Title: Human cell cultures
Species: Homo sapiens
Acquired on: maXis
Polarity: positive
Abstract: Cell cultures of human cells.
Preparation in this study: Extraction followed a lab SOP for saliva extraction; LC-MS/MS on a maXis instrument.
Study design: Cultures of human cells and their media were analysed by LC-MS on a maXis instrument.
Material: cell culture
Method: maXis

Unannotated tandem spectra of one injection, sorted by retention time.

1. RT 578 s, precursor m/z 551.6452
data = [(170.088, 39), (197.075, 68), (213.969, 58), (222.952, 49), (267.000, 20), (268.299, 32), (282.287, 28), (298.344, 100), (299.350, 54), (371.107, 30), (447.414, 33), (487.331, 64), (509.488, 34), (547.240, 22)]

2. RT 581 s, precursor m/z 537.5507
data = [(251.047, 7), (277.107, 15), (281.315, 20), (282.279, 100), (283.279, 15), (283.301, 23), (299.065, 13), (299.279, 11), (355.259, 17), (356.100, 16), (470.297, 6), (519.418, 9), (535.370, 19)]

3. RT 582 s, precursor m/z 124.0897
data = [(123.091, 11), (124.087, 100), (124.158, 2), (124.204, 2)]

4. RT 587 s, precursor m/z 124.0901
data = [(123.077, 7), (123.971, 1), (124.036, 10), (124.088, 100), (124.131, 6)]

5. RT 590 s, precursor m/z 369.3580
data = [(81.069, 53), (101.068, 88), (119.076, 66), (123.120, 57), (147.116, 36), (158.093, 45), (161.128, 84), (175.032, 42), (203.180, 49), (209.084, 50), (215.179, 9), (219.207, 31), (223.091, 45), (229.122, 37), (247.246, 56), (255.213, 47), (285.250, 28), (286.947, 36), (367.144, 32), (367.333, 100)]

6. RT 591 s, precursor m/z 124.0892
data = [(123.093, 10), (123.963, 3), (124.034, 5), (124.089, 100), (124.132, 3)]

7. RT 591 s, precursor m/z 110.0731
data = [(88.024, 12), (91.940, 13), (110.073, 100)]

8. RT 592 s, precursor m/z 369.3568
data = [(99.090, 69), (147.121, 78), (149.132, 55), (151.150, 30), (161.129, 80), (180.190, 37), (183.057, 64), (193.188, 60), (195.966, 62), (201.109, 36), (214.216, 66), (258.984, 47), (259.243, 92), (271.238, 66), (331.916, 100), (366.975, 58), (367.132, 78), (367.206, 21), (367.376, 24), (367.401, 51)]

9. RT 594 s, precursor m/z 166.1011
data = [(95.063, 11), (110.066, 14), (125.082, 23), (126.128, 7), (137.086, 10), (148.085, 12), (149.088, 9), (166.101, 100)]

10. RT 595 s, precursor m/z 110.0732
data = [(109.075, 38), (110.073, 100)]

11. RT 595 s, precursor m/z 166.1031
data = [(107.080, 39), (120.078, 26), (121.076, 43), (124.095, 48), (125.080, 28), (125.098, 16), (148.087, 100)]

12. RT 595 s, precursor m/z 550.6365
data = [(237.147, 87), (262.179, 88), (287.854, 82), (295.895, 58), (296.294, 41), (296.894, 32), (333.165, 100), (373.305, 92), (463.163, 65), (482.334, 74), (511.469, 45), (547.534, 92), (548.330, 64)]

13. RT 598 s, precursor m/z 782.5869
data = [(90.975, 12), (146.982, 13), (184.075, 100), (185.075, 33), (226.949, 17), (231.147, 14), (237.115, 16), (239.147, 10), (253.036, 4), (253.072, 15), (385.851, 8), (445.301, 6), (467.229, 11), (507.078, 16), (531.291, 13), (577.511, 11), (578.533, 10), (599.507, 17), (600.501, 10), (601.536, 10), (632.739, 10), (648.820, 14), (669.768, 7), (686.026, 2), (705.778, 13), (722.543, 14), (723.508, 36), (724.516, 15), (739.498, 25), (773.719, 4), (780.509, 15)]

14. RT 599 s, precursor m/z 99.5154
data = [(79.000, 74), (84.943, 18), (88.005, 98), (89.002, 77), (97.012, 100)]

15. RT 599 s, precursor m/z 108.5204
data = [(89.010, 48), (97.011, 48), (98.014, 100), (98.962, 14), (101.012, 20), (104.017, 25), (106.015, 19)]

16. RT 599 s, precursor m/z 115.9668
data = [(96.980, 8), (105.955, 8), (115.965, 100)]

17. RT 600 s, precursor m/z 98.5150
data = [(84.002, 9), (86.007, 6), (87.006, 100), (88.025, 19), (96.012, 41), (97.011, 22)]

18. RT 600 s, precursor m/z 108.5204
data = [(86.010, 58), (87.007, 75), (89.011, 52), (90.951, 38), (95.014, 55), (96.009, 100), (98.014, 88), (105.004, 57)]

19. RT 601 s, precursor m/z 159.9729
data = [(89.943, 20), (90.947, 8), (95.973, 10), (97.971, 66), (102.948, 6), (108.959, 10), (112.957, 4), (113.963, 35), (115.960, 4), (116.977, 7), (125.964, 18), (126.977, 12), (128.952, 8), (130.949, 11), (131.982, 30), (133.975, 24), (140.953, 13), (141.959, 24), (142.960, 16), (159.970, 100)]
